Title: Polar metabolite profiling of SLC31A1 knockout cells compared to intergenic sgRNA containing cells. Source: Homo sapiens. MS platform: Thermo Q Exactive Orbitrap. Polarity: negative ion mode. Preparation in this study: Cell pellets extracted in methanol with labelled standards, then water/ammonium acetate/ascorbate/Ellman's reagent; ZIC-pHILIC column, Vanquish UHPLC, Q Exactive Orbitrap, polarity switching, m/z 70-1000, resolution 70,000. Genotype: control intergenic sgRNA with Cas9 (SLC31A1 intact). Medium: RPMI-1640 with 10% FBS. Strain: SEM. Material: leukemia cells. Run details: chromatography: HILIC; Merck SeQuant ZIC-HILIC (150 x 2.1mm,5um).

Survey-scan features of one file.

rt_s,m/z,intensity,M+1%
1101,746.747,2.6e5,-
1101,726.750,2.1e5,-
1101,779.734,2.0e5,-
1101,946.671,1.6e5,-
1101,799.731,1.5e5,-
1101,832.716,1.4e5,-
1101,759.413,9.9e4,-
1103,840.706,2.8e5,19
1103,693.765,2.2e5,-
1103,673.770,2.2e5,-
1103,375.869,2.1e5,-
1103,620.786,1.9e5,-
1103,640.782,1.9e5,-
1103,562.800,1.8e5,-
1103,587.798,1.0e5,-
1104,456.834,4.9e5,-
1104,408.855,3.8e5,-
1104,355.873,3.2e5,-
1104,628.773,3.1e5,14
1104,522.805,3.0e5,-
1104,734.737,2.8e5,11
1104,681.757,1.7e5,-
1104,648.768,1.5e5,-
1104,701.752,1.3e5,-
1104,787.722,1.2e5,29
1104,567.802,1.1e5,-
1104,754.736,9.6e4,-
1105,350.870,1.1e6,5
1105,416.842,1.1e6,5
1105,284.898,1.6e5,-
1105,742.723,1.3e5,-
1105,709.739,1.2e5,-
1105,856.679,1.2e5,-
1105,689.744,1.1e5,-
1105,962.645,1.0e5,-
1105,762.723,9.6e4,33
1105,116.928,9.5e4,-
1105,603.771,9.5e4,-
1105,795.708,8.9e4,-
1105,383.856,8.4e4,-
